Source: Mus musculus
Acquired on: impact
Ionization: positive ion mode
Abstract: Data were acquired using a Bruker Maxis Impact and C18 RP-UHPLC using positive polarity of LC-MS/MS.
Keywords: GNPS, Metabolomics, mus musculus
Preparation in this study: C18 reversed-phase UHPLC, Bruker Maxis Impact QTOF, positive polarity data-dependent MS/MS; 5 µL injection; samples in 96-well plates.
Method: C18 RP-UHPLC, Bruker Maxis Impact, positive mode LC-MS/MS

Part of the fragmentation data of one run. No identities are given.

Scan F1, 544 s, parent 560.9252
Major (>25%) at m/z 99.0799; 115.0745; 157.1221; 371.2427; 429.2864.
Minor (<25%) at m/z 81.0311; 117.0898; 158.1241; 215.1643; 233.1739; 295.1908; 313.2011; 353.2308; 411.2771; 469.3192; 487.3259; 527.3622; 545.3734.

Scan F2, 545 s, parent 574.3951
Major (>25%) at m/z 574.3947.
Minor (<25%) at m/z 157.1214; 553.3707; 553.8727.

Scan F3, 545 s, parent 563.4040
Major (>25%) at m/z 99.0801; 157.1221; 371.2425; 429.2856.
Minor (<25%) at m/z 115.0738; 117.0908; 158.1247; 215.1636; 255.1594; 295.1893; 353.2331; 372.2448; 411.2747; 430.2896; 469.3189; 487.3300; 527.3649; 545.3718.

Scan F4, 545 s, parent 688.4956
Major (>25%) at m/z 117.0906; 175.1330; 233.1748; 389.2546; 447.2967; 505.3402; 563.3834; 621.4294.
Minor (<25%) at m/z 157.1055; 157.1199; 291.2211; 313.2017; 331.2111; 371.2471; 429.2855; 506.3479; 679.4690; 680.4733.

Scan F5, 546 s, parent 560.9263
Major (>25%) at m/z 99.0796; 157.1221; 371.2439; 429.2857.
Minor (<25%) at m/z 101.0965; 115.0750; 117.0907; 215.1658; 295.1900; 313.1989; 353.2327; 372.2498; 411.2754; 430.2897; 469.3172; 487.3291; 527.3618; 545.3766.

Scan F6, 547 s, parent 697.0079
Major (>25%) at m/z 117.0904; 175.1316; 186.1247; 233.1752; 331.2136; 389.2533; 429.2880; 447.2979; 505.3381; 563.3879; 621.4273; 693.6243; 694.0803; 694.4197; 694.6249; 694.7562; 695.0962; 695.4216.

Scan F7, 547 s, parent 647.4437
Major (>25%) at m/z 647.4437.
Minor (<25%) at m/z 157.1202; 215.1657; 574.3904; 626.4230; 626.9245; 644.4156; 644.7591; 645.0933; 645.4241; 645.5021; 645.7588.

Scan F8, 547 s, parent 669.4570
Major (>25%) at m/z 669.4559.
Minor (<25%) at m/z 157.1206; 283.2699; 311.2942; 574.3968.

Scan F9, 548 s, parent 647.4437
Major (>25%) at m/z 647.4443.
Minor (<25%) at m/z 99.0788; 157.1223; 175.1319; 574.3945; 619.4412; 626.4144; 626.9224; 644.4189; 644.7627; 645.0953; 645.4608.

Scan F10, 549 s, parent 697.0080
Major (>25%) at m/z 117.0911; 186.1245; 233.1729; 389.2594; 447.3002; 448.3094; 505.3428; 563.3831; 693.6246; 693.8003; 694.6294; 694.7586; 695.0896; 695.4185.
Minor (<25%) at m/z 157.1214; 621.4296; 676.6220; 679.4691.

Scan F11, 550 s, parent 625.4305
Major (>25%) at m/z 622.0385; 625.4296.
Minor (<25%) at m/z 393.9745; 413.9812; 415.9772; 455.9963; 476.0002; 477.9954; 540.0131; 541.0132; 558.0247; 623.0416.

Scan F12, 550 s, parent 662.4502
Major (>25%) at m/z 662.4498.
Minor (<25%) at m/z 101.0602; 429.2798; 625.4257.

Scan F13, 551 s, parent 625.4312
Major (>25%) at m/z 622.0383; 625.4306.
Minor (<25%) at m/z 393.9740; 455.9912; 475.9999; 477.9961; 540.0131; 541.0197; 558.0243; 623.0413.

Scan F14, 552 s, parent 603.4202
Major (>25%) at m/z 603.4174.
Minor (<25%) at m/z 115.0738; 117.0915; 157.1222; 175.1358; 582.3967; 600.7444; 601.0760; 601.4078.

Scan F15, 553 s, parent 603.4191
Major (>25%) at m/z 603.4182.
Minor (<25%) at m/z 157.1236; 582.3920; 582.8962.

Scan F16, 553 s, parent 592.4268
Major (>25%) at m/z 157.1225; 429.2892.
Minor (<25%) at m/z 99.0794; 115.0750; 117.0898; 158.1261; 215.1651; 255.1595; 295.1912; 353.2326; 371.2455; 411.2780; 430.2896; 469.3170; 487.3335; 527.3636; 545.3752; 585.4100.

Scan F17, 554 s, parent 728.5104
Major (>25%) at m/z 728.5099.
Minor (<25%) at m/z 117.0907; 175.1341; 186.1256; 233.1767.

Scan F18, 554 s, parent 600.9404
Major (>25%) at m/z 99.0800; 115.0751; 157.1221; 371.2440; 582.3938; 582.8977; 597.9214.
Minor (<25%) at m/z 81.0306; 117.0917; 215.1654; 295.1932; 353.2303; 429.2880; 430.2940; 487.3315; 583.3998; 597.4201; 598.4188.

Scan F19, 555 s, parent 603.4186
Major (>25%) at m/z 603.4188.
Minor (<25%) at m/z 157.1227; 582.3925; 582.8956.

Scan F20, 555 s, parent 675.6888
Major (>25%) at m/z 338.3466.
Minor (<25%) at m/z 97.1013; 111.1168; 114.0916; 128.1064; 135.1171; 142.1217; 149.1324; 156.1386; 163.1478; 198.1869; 212.2035; 254.2495; 303.3080; 304.3122; 321.3193; 322.3215; 339.3497.

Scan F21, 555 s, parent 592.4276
Major (>25%) at m/z 157.1223; 371.2459; 429.2884.
Minor (<25%) at m/z 99.0799; 115.0749; 117.0900; 158.1251; 215.1644; 295.1910; 313.2000; 353.2358; 411.2766; 430.2918; 469.3210; 487.3311; 527.3662; 545.3723; 585.4074.

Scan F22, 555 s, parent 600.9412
Major (>25%) at m/z 157.1222; 582.3952; 582.8965.
Minor (<25%) at m/z 99.0802; 115.0757; 117.0908; 158.1261; 177.1204; 215.1653; 295.1886; 353.2351; 371.2440; 411.2724; 429.2889; 487.3309; 527.3627; 545.3785; 583.4005.

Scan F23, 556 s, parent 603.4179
Major (>25%) at m/z 603.4180.
Minor (<25%) at m/z 157.1225; 582.3943; 582.8936.

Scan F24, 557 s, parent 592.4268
Major (>25%) at m/z 157.1222; 371.2453; 429.2881.
Minor (<25%) at m/z 81.0312; 99.0804; 115.0750; 158.1258; 215.1656; 295.1910; 353.2347; 372.2502; 411.2765; 430.2929; 469.3201; 487.3315; 527.3619; 545.3737; 585.4067.

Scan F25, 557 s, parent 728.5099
Major (>25%) at m/z 728.5096.
Minor (<25%) at m/z 117.0909; 175.1334; 233.1750; 447.2991.

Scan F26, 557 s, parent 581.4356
Major (>25%) at m/z 115.0748; 117.0906; 157.1229; 175.1337.
Minor (<25%) at m/z 59.0507; 87.0452; 97.0644; 99.0804; 100.0849; 101.0945; 116.0756; 118.0947; 158.1259; 176.1358; 233.1774; 291.2169.

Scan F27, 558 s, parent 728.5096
Major (>25%) at m/z 728.5094.
Minor (<25%) at m/z 117.0902; 175.1337; 186.1251; 233.1764; 447.2970; 505.3417; 603.4166.

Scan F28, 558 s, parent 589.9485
Major (>25%) at m/z 99.0801; 157.1224; 353.2343; 371.2445; 429.2865.
Minor (<25%) at m/z 81.0311; 115.0748; 117.0905; 215.1655; 233.1777; 295.1905; 313.1989; 411.2743; 469.3182; 487.3329; 527.3657; 545.3745; 587.5562.

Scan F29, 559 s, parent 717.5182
Major (>25%) at m/z 117.0904; 175.1325; 313.2003; 389.2571; 447.2977; 505.3431; 563.3848; 621.4263; 679.4702.
Minor (<25%) at m/z 99.0797; 115.0740; 157.1020; 186.1249; 233.1754; 331.2119; 371.2482; 390.2593; 714.7760.

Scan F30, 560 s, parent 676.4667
Major (>25%) at m/z 676.4658.
Minor (<25%) at m/z 99.0800; 101.0592; 157.1217; 603.4127; 603.9195; 655.4463; 673.4496; 673.7811; 674.1183; 674.4537.
